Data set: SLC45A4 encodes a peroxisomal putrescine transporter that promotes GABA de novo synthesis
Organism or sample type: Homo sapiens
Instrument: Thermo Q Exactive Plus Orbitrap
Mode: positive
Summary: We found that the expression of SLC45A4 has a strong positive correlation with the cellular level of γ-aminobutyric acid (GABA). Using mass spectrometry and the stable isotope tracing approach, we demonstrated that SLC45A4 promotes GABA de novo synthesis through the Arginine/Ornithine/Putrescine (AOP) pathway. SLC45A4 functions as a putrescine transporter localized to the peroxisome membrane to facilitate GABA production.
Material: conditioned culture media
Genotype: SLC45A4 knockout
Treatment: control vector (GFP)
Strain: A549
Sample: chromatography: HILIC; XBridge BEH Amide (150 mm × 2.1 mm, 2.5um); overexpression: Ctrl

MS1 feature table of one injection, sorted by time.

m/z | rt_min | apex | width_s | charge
103.051 | 16.29 | 5.9e4 | 100 | -
150.076 | 16.29 | 5.8e4 | 148 | -
185.081 | 16.29 | 4.3e4 | 6 | -
414.270 | 16.29 | 4.1e4 | 4 | -
126.055 | 16.29 | 4.1e4 | 3 | -
124.040 | 16.29 | 3.8e4 | 8 | -
211.096 | 16.29 | 7.0e4 | 35 | -
216.160 | 16.29 | 4.5e4 | 28 | -
224.121 | 16.29 | 3.7e4 | 2 | -
437.291 | 16.30 | 9.3e4 | 168 | -
503.330 | 16.30 | 5.4e4 | 6 | -
281.159 | 16.30 | 4.4e4 | 3 | -
214.983 | 16.30 | 4.4e4 | 18 | -
280.175 | 16.30 | 4.1e4 | 24 | -
433.284 | 16.30 | 4.1e4 | 11 | -
187.144 | 16.30 | 4.1e4 | 5 | -
259.115 | 16.30 | 3.7e4 | 2 | -
302.269 | 16.31 | 5.2e4 | 90 | -
144.066 | 16.31 | 4.4e4 | 18 | -
130.159 | 16.31 | 4.3e4 | 6 | -
196.097 | 16.32 | 7.7e4 | 162 | -
178.986 | 16.32 | 6.0e4 | 90 | -
429.275 | 16.32 | 4.2e4 | 6 | -
171.102 | 16.34 | 7.1e4 | 140 | -
112.076 | 16.34 | 6.0e4 | 170 | -
150.091 | 16.34 | 4.0e4 | 14 | -
98.072 | 16.34 | 3.9e4 | 5 | -
111.067 | 16.34 | 3.8e4 | 8 | -
180.160 | 16.34 | 3.8e4 | 7 | -
288.253 | 16.36 | 4.2e4 | 6 | -
126.066 | 16.36 | 4.0e4 | 33 | -
239.164 | 16.37 | 3.7e4 | 3 | -
181.134 | 16.38 | 4.2e4 | 11 | -
271.079 | 16.39 | 1.6e5 | 142 | -
223.154 | 16.39 | 1.3e5 | 334 | -
302.196 | 16.39 | 4.6e4 | 14 | -
429.275 | 16.39 | 4.4e4 | 6 | -
259.115 | 16.39 | 3.9e4 | 4 | -
184.133 | 16.39 | 6.3e4 | 276 | -
256.264 | 16.39 | 4.4e4 | 42 | -
193.123 | 16.39 | 3.9e4 | 10 | -
198.185 | 16.39 | 3.8e4 | 9 | -
185.117 | 16.40 | 6.2e4 | 152 | -
207.159 | 16.40 | 4.5e4 | 12 | -
173.079 | 16.41 | 4.5e4 | 5 | -
200.968 | 16.41 | 4.3e4 | 11 | -
153.103 | 16.41 | 4.2e4 | 10 | -
246.170 | 16.41 | 3.7e4 | 12 | -
162.113 | 16.42 | 4.0e4 | 19 | -
205.107 | 16.42 | 3.9e4 | 5 | -
214.180 | 16.43 | 4.0e4 | 4 | -
111.067 | 16.43 | 4.0e4 | 6 | -
186.953 | 16.43 | 3.8e4 | 11 | -
503.330 | 16.43 | 4.6e4 | 10 | -
212.128 | 16.43 | 4.4e4 | 20 | -
172.097 | 16.45 | 8.3e4 | 324 | -
182.139 | 16.45 | 4.3e4 | 19 | -
240.108 | 16.45 | 3.8e4 | 4 | -
201.073 | 16.45 | 4.4e4 | 8 | -
207.159 | 16.45 | 4.0e4 | 5 | -
120.102 | 16.45 | 3.9e4 | 4 | -
224.121 | 16.45 | 3.9e4 | 3 | -
186.149 | 16.46 | 3.9e4 | 13 | -
187.144 | 16.46 | 3.7e4 | 6 | -
182.081 | 16.46 | 4.5e4 | 22 | -
139.135 | 16.46 | 4.0e4 | 5 | -
233.079 | 16.46 | 3.7e4 | 4 | -
125.096 | 16.48 | 3.9e4 | 22 | -
250.057 | 16.49 | 4.0e4 | 4 | -
151.087 | 16.49 | 3.8e4 | 2 | -
211.097 | 16.51 | 5.1e4 | 3 | -
126.055 | 16.52 | 3.9e4 | 5 | -
117.030 | 16.52 | 3.9e4 | 6 | -
173.079 | 16.52 | 3.8e4 | 7 | -
185.129 | 16.53 | 6.5e4 | 445 | -
268.176 | 16.53 | 4.5e4 | 8 | -
190.108 | 16.53 | 4.1e4 | 5 | -
112.112 | 16.53 | 4.0e4 | 24 | -
186.953 | 16.53 | 3.9e4 | 15 | -
111.067 | 16.53 | 3.8e4 | 6 | -
213.160 | 16.54 | 4.6e4 | 88 | -
214.983 | 16.54 | 4.4e4 | 4 | -
228.159 | 16.54 | 3.7e4 | 5 | -
166.052 | 16.55 | 3.9e4 | 6 | -
176.092 | 16.55 | 4.1e4 | 15 | -
186.149 | 16.56 | 4.2e4 | 2 | -
520.333 | 16.56 | 8.0e4 | 170 | -
156.102 | 16.56 | 7.4e4 | 179 | -
142.086 | 16.56 | 5.9e4 | 160 | -
414.270 | 16.56 | 4.4e4 | 4 | -
202.107 | 16.56 | 4.3e4 | 71 | -
98.072 | 16.56 | 3.7e4 | 5 | -
111.081 | 16.57 | 7.9e4 | 139 | -
429.275 | 16.57 | 4.3e4 | 6 | -
206.129 | 16.57 | 4.0e4 | 14 | -
198.185 | 16.57 | 3.9e4 | 4 | -
473.301 | 16.58 | 5.2e4 | 2 | -
153.103 | 16.59 | 4.0e4 | 1 | -
238.092 | 16.59 | 5.6e4 | 151 | -
302.196 | 16.59 | 3.9e4 | 6 | -
100.087 | 16.60 | 3.9e4 | 7 | -
115.076 | 16.61 | 8.7e4 | 174 | -
399.249 | 16.61 | 5.0e4 | 57 | -
151.087 | 16.61 | 4.8e4 | 5 | -
180.159 | 16.61 | 3.8e4 | 6 | -
117.030 | 16.61 | 3.8e4 | 2 | -
114.055 | 16.62 | 4.9e4 | 90 | -
194.147 | 16.63 | 4.5e4 | 37 | -
130.123 | 16.63 | 3.8e4 | 4 | -
237.164 | 16.64 | 4.9e4 | 18 | -
205.107 | 16.64 | 4.1e4 | 14 | -
451.288 | 16.64 | 4.1e4 | 3 | -
197.089 | 16.64 | 4.0e4 | 5 | -
144.066 | 16.65 | 4.0e4 | 5 | -
195.114 | 16.65 | 7.8e4 | 12 | -
276.196 | 16.65 | 4.4e4 | 16 | -
144.928 | 16.65 | 4.3e4 | 6 | -
214.983 | 16.65 | 3.7e4 | 5 | -
216.159 | 16.67 | 4.3e4 | 21 | -
183.113 | 16.67 | 4.1e4 | 14 | -
326.196 | 16.67 | 3.9e4 | 4 | -
147.065 | 16.67 | 6.4e4 | 149 | -
151.087 | 16.68 | 4.3e4 | 3 | -
212.128 | 16.68 | 4.2e4 | 8 | -
173.081 | 16.69 | 4.2e4 | 4 | -
222.170 | 16.69 | 3.9e4 | 6 | -
182.139 | 16.69 | 3.9e4 | 9 | -
111.067 | 16.69 | 3.7e4 | 4 | -
244.191 | 16.70 | 1.5e5 | 183 | -
228.150 | 16.70 | 5.6e4 | 87 | -
433.284 | 16.70 | 4.0e4 | 25 | -
288.253 | 16.70 | 3.9e4 | 2 | -
186.149 | 16.71 | 3.8e4 | 6 | -
223.046 | 16.71 | 3.9e4 | 7 | -
120.102 | 16.72 | 4.7e4 | 78 | -
268.175 | 16.72 | 4.4e4 | 35 | -
237.133 | 16.73 | 6.5e4 | 173 | -
194.139 | 16.73 | 4.4e4 | 9 | -
183.077 | 16.73 | 3.7e4 | 4 | -
175.108 | 16.74 | 7.0e4 | 110 | -
389.258 | 16.74 | 6.3e4 | 351 | -
109.102 | 16.74 | 5.7e4 | 171 | -
191.091 | 16.74 | 5.1e4 | 421 | -
214.180 | 16.74 | 4.9e4 | 19 | -
181.122 | 16.74 | 4.1e4 | 23 | -
205.107 | 16.74 | 4.1e4 | 11 | -
240.108 | 16.74 | 3.9e4 | 5 | -
228.144 | 16.74 | 1.0e5 | 172 | -
266.124 | 16.74 | 4.6e4 | 9 | -
344.157 | 16.75 | 5.4e4 | 94 | -
222.149 | 16.75 | 3.8e4 | 11 | -
166.052 | 16.75 | 4.0e4 | 2 | -
130.159 | 16.76 | 4.2e4 | 10 | -
246.170 | 16.76 | 3.9e4 | 7 | -
186.149 | 16.76 | 3.9e4 | 2 | -
207.159 | 16.76 | 3.8e4 | 11 | -
107.071 | 16.77 | 1.3e5 | 203 | -
451.288 | 16.77 | 4.8e4 | 10 | -
101.035 | 16.77 | 7.7e4 | 92 | -
198.185 | 16.77 | 4.3e4 | 33 | -
376.211 | 16.78 | 4.3e4 | 2 | -
206.129 | 16.78 | 3.9e4 | 5 | -
336.202 | 16.78 | 3.8e4 | 7 | -
213.148 | 16.78 | 3.8e4 | 9 | -
316.197 | 16.78 | 1.8e5 | 175 | -
219.134 | 16.78 | 1.8e5 | 559 | -
460.312 | 16.78 | 1.1e5 | 201 | -
341.252 | 16.78 | 1.0e5 | 139 | -
158.081 | 16.78 | 5.4e4 | 142 | -
216.123 | 16.78 | 4.5e4 | 28 | -
176.092 | 16.78 | 4.2e4 | 30 | -
175.001 | 16.78 | 4.0e4 | 6 | -
272.258 | 16.78 | 3.7e4 | 12 | -
267.180 | 16.79 | 1.1e5 | 318 | -
393.265 | 16.79 | 1.0e5 | 89 | -
240.152 | 16.79 | 8.5e4 | 360 | -
179.128 | 16.79 | 5.4e4 | 146 | -
208.935 | 16.79 | 5.1e4 | 109 | -
281.159 | 16.79 | 4.0e4 | 12 | -
724.469 | 16.79 | 4.0e4 | 8 | -
282.191 | 16.80 | 7.7e4 | 175 | -
230.175 | 16.80 | 7.1e4 | 165 | -
217.118 | 16.80 | 5.3e4 | 124 | -
153.103 | 16.81 | 4.5e4 | 7 | -
224.186 | 16.81 | 4.3e4 | 43 | -
162.112 | 16.81 | 3.9e4 | 9 | -
328.145 | 16.81 | 6.8e4 | 138 | -
429.275 | 16.81 | 5.7e4 | 6 | -
227.089 | 16.81 | 4.3e4 | 9 | -
98.072 | 16.81 | 3.9e4 | 2 | -
184.097 | 16.82 | 4.8e4 | 79 | -
123.117 | 16.82 | 4.6e4 | 43 | -
214.988 | 16.83 | 5.2e4 | 108 | -
141.102 | 16.83 | 4.3e4 | 35 | -
254.123 | 16.83 | 1.2e5 | 379 | -
371.252 | 16.83 | 6.2e4 | 141 | -
181.134 | 16.83 | 4.5e4 | 26 | -
446.260 | 16.83 | 3.8e4 | 5 | -
211.096 | 16.84 | 6.1e4 | 5 | -
228.159 | 16.84 | 4.0e4 | 8 | -
121.065 | 16.85 | 7.8e4 | 159 | -
282.118 | 16.86 | 5.7e4 | 426 | -
272.258 | 16.86 | 4.1e4 | 3 | -
200.023 | 16.86 | 3.8e4 | 5 | -
256.263 | 16.86 | 4.1e4 | 12 | -
183.113 | 16.86 | 3.8e4 | 10 | -
100.051 | 16.86 | 3.7e4 | 6 | -
84.045 | 16.87 | 4.6e4 | 4 | -
180.159 | 16.87 | 3.8e4 | 5 | -
98.061 | 16.88 | 6.4e4 | 190 | -
211.096 | 16.88 | 6.1e4 | 6 | -
351.178 | 16.88 | 5.3e4 | 146 | -
246.170 | 16.88 | 4.3e4 | 14 | -
181.122 | 16.88 | 4.0e4 | 21 | -
224.121 | 16.88 | 4.0e4 | 1 | -
171.113 | 16.88 | 3.7e4 | 2 | -
182.139 | 16.89 | 4.3e4 | 9 | -
194.139 | 16.89 | 4.1e4 | 10 | -
139.075 | 16.90 | 4.7e4 | 50 | -
151.087 | 16.90 | 4.4e4 | 9 | -
214.180 | 16.90 | 3.9e4 | 5 | -
141.091 | 16.90 | 4.6e4 | 119 | -
327.201 | 16.90 | 4.2e4 | 10 | -
197.121 | 16.91 | 9.6e4 | 614 | -
153.091 | 16.91 | 6.5e4 | 146 | -
278.211 | 16.91 | 4.6e4 | 42 | -
100.087 | 16.91 | 4.1e4 | 18 | -
100.051 | 16.91 | 3.8e4 | 3 | -
376.211 | 16.91 | 4.5e4 | 13 | -
144.066 | 16.91 | 4.1e4 | 15 | -
178.022 | 16.93 | 1.4e5 | 139 | -
207.086 | 16.93 | 4.5e4 | 12 | -
219.110 | 16.93 | 3.9e4 | 4 | -
89.071 | 16.94 | 1.6e5 | 659 | -
125.032 | 16.94 | 5.7e4 | 99 | -
143.082 | 16.94 | 4.5e4 | 75 | -
281.159 | 16.94 | 3.7e4 | 6 | -
211.096 | 16.94 | 7.3e4 | 4 | -
267.120 | 16.94 | 6.6e4 | 151 | -
276.196 | 16.94 | 4.5e4 | 8 | -
237.164 | 16.94 | 4.3e4 | 14 | -
207.159 | 16.94 | 4.1e4 | 14 | -
142.123 | 16.94 | 3.8e4 | 5 | -
203.053 | 16.95 | 4.6e4 | 73 | -
220.925 | 16.96 | 1.6e5 | 135 | -
222.149 | 16.96 | 4.0e4 | 15 | -
99.081 | 16.96 | 4.0e4 | 30 | -
231.084 | 16.96 | 3.8e4 | 9 | -
414.270 | 16.96 | 4.8e4 | 23 | -
150.113 | 16.96 | 4.6e4 | 46 | -
186.149 | 16.96 | 4.2e4 | 7 | -
164.930 | 16.97 | 1.5e5 | 151 | -
211.096 | 16.97 | 6.4e4 | 4 | -
170.137 | 16.97 | 4.5e4 | 63 | -
280.175 | 16.97 | 4.0e4 | 4 | -
200.989 | 16.98 | 5.1e4 | 79 | -
226.165 | 16.98 | 4.7e4 | 45 | -
451.288 | 16.99 | 4.6e4 | 6 | -
180.159 | 16.99 | 4.1e4 | 5 | -
272.258 | 16.99 | 4.0e4 | 11 | -
476.307 | 16.99 | 1.2e5 | 349 | -
211.096 | 16.99 | 6.0e4 | 4 | -
130.123 | 16.99 | 4.2e4 | 6 | -
182.082 | 16.99 | 4.2e4 | 21 | -
194.139 | 16.99 | 3.8e4 | 11 | -
187.144 | 16.99 | 3.7e4 | 19 | -
107.967 | 17.00 | 4.2e4 | 17 | -
212.128 | 17.00 | 3.9e4 | 37 | -
202.144 | 17.00 | 7.3e4 | 173 | -
142.939 | 17.00 | 4.6e4 | 91 | -
184.097 | 17.00 | 4.0e4 | 7 | -
606.370 | 17.00 | 3.8e4 | 8 | -
96.056 | 17.01 | 5.6e4 | 612 | -
154.086 | 17.01 | 5.3e4 | 113 | -
241.105 | 17.01 | 5.1e4 | 71 | -
84.045 | 17.01 | 3.9e4 | 7 | -
87.067 | 17.03 | 4.8e4 | 55 | -
142.123 | 17.03 | 3.9e4 | 4 | -
266.123 | 17.04 | 3.9e4 | 17 | -
219.110 | 17.04 | 3.9e4 | 5 | -
186.149 | 17.05 | 4.2e4 | 5 | -
214.180 | 17.05 | 4.2e4 | 15 | -
240.108 | 17.05 | 3.8e4 | 7 | -
211.133 | 17.05 | 3.7e4 | 2 | -
175.001 | 17.06 | 4.4e4 | 28 | -
182.139 | 17.06 | 3.9e4 | 2 | -
183.113 | 17.07 | 4.0e4 | 12 | -
211.096 | 17.09 | 5.4e4 | 6 | -
151.087 | 17.10 | 4.3e4 | 4 | -
181.134 | 17.10 | 4.3e4 | 38 | -
302.196 | 17.11 | 4.3e4 | 18 | -
206.102 | 17.11 | 3.7e4 | 17 | -
158.922 | 17.12 | 5.4e4 | 87 | -
162.113 | 17.12 | 3.9e4 | 4 | -
126.066 | 17.12 | 3.8e4 | 1 | -
207.086 | 17.12 | 5.2e4 | 47 | -
134.118 | 17.12 | 4.5e4 | 54 | -
399.249 | 17.12 | 4.2e4 | 4 | -
376.211 | 17.13 | 3.9e4 | 19 | -
211.096 | 17.13 | 5.3e4 | 5 | -
110.072 | 17.14 | 4.2e4 | 23 | -
207.159 | 17.14 | 3.8e4 | 7 | -
193.123 | 17.15 | 4.1e4 | 3 | -
233.099 | 17.15 | 3.8e4 | 10 | -
100.087 | 17.16 | 4.6e4 | 4 | -
206.129 | 17.16 | 4.0e4 | 24 | -
231.084 | 17.17 | 4.1e4 | 10 | -
107.967 | 17.17 | 4.0e4 | 19 | -
205.107 | 17.18 | 4.7e4 | 18 | -
219.110 | 17.18 | 4.2e4 | 12 | -
144.066 | 17.18 | 3.8e4 | 6 | -
211.096 | 17.20 | 5.4e4 | 2 | -
186.995 | 17.20 | 4.9e4 | 60 | -
112.112 | 17.20 | 3.9e4 | 11 | -
184.097 | 17.21 | 4.1e4 | 10 | -
84.045 | 17.21 | 3.7e4 | 10 | -
222.170 | 17.22 | 4.2e4 | 52 | -
222.149 | 17.22 | 4.0e4 | 7 | -
124.040 | 17.22 | 4.0e4 | 6 | -
473.301 | 17.23 | 4.0e4 | 3 | -
211.095 | 17.23 | 5.0e4 | 6 | -
180.159 | 17.25 | 4.1e4 | 10 | -
199.046 | 17.25 | 4.0e4 | 11 | -
437.792 | 17.26 | 4.3e4 | 2 | -
112.112 | 17.26 | 4.2e4 | 8 | -
446.260 | 17.26 | 4.0e4 | 6 | -
126.055 | 17.26 | 3.7e4 | 7 | -
213.153 | 17.28 | 5.9e4 | 609 | -
433.284 | 17.28 | 4.2e4 | 17 | -
106.050 | 17.28 | 4.1e4 | 8 | -
196.133 | 17.31 | 3.7e4 | 12 | -
173.129 | 17.32 | 3.9e4 | 9 | -
228.150 | 17.34 | 4.3e4 | 7 | -
219.110 | 17.34 | 4.1e4 | 8 | -
227.089 | 17.34 | 4.0e4 | 5 | -
199.046 | 17.35 | 3.7e4 | 4 | -
191.103 | 17.36 | 4.1e4 | 32 | -
261.131 | 17.36 | 3.9e4 | 5 | -
216.160 | 17.36 | 3.9e4 | 15 | -
680.443 | 17.37 | 7.0e4 | 166 | -
110.072 | 17.37 | 3.9e4 | 25 | -
448.276 | 17.37 | 3.8e4 | 9 | -
171.113 | 17.37 | 3.8e4 | 2 | -
227.139 | 17.37 | 1.4e5 | 250 | -
211.096 | 17.37 | 5.7e4 | 13 | -
503.330 | 17.37 | 5.7e4 | 67 | -
420.279 | 17.37 | 4.0e4 | 13 | -
246.153 | 17.37 | 3.8e4 | 5 | -
302.196 | 17.37 | 3.7e4 | 2 | -
272.170 | 17.38 | 1.8e5 | 200 | -
415.779 | 17.38 | 3.8e4 | 4 | -
163.097 | 17.38 | 3.7e4 | 10 | -
98.072 | 17.39 | 4.3e4 | 11 | -
144.928 | 17.40 | 7.4e4 | 67 | -
211.096 | 17.40 | 6.3e4 | 7 | -
606.370 | 17.40 | 4.2e4 | 9 | -
143.082 | 17.40 | 3.8e4 | 7 | -
193.123 | 17.40 | 3.7e4 | 7 | -
184.889 | 17.40 | 4.4e4 | 62 | -
186.149 | 17.40 | 4.2e4 | 15 | -
429.275 | 17.41 | 4.4e4 | 8 | -
395.239 | 17.41 | 4.0e4 | 7 | -
193.107 | 17.41 | 1.3e5 | 472 | -
636.417 | 17.41 | 8.0e4 | 181 | -
208.118 | 17.41 | 6.3e4 | 171 | -
205.107 | 17.41 | 4.6e4 | 17 | -
259.115 | 17.41 | 4.6e4 | 70 | -
166.052 | 17.41 | 4.6e4 | 49 | -
327.201 | 17.41 | 3.9e4 | 21 | -
180.159 | 17.41 | 3.8e4 | 14 | -
564.359 | 17.42 | 5.1e4 | 175 | -
183.062 | 17.42 | 4.4e4 | 26 | -
196.133 | 17.42 | 3.7e4 | 11 | -
180.095 | 17.44 | 6.3e4 | 443 | -
151.087 | 17.45 | 4.3e4 | 2 | -
237.164 | 17.45 | 4.1e4 | 7 | -
302.196 | 17.45 | 3.7e4 | 7 | -
249.073 | 17.46 | 3.9e4 | 5 | -
167.111 | 17.46 | 3.7e4 | 7 | -
360.223 | 17.47 | 1.3e5 | 178 | -
592.390 | 17.47 | 9.4e4 | 179 | -
119.086 | 17.47 | 8.6e4 | 145 | -
296.170 | 17.47 | 4.8e4 | 36 | -
222.149 | 17.47 | 3.9e4 | 9 | -
253.044 | 17.47 | 3.8e4 | 3 | -
206.028 | 17.48 | 5.6e4 | 106 | -
124.040 | 17.49 | 3.7e4 | 17 | -
109.076 | 17.50 | 3.8e4 | 9 | -
211.095 | 17.51 | 5.1e4 | 10 | -
103.051 | 17.51 | 4.0e4 | 25 | -
176.092 | 17.51 | 3.8e4 | 6 | -
135.102 | 17.52 | 5.5e4 | 169 | -
154.086 | 17.52 | 4.3e4 | 15 | -
399.249 | 17.52 | 4.2e4 | 23 | -
187.144 | 17.52 | 3.7e4 | 8 | -
200.023 | 17.53 | 4.6e4 | 48 | -
219.110 | 17.53 | 4.0e4 | 5 | -
327.201 | 17.53 | 4.3e4 | 6 | -
201.073 | 17.54 | 5.2e4 | 120 | -
112.040 | 17.54 | 4.0e4 | 14 | -
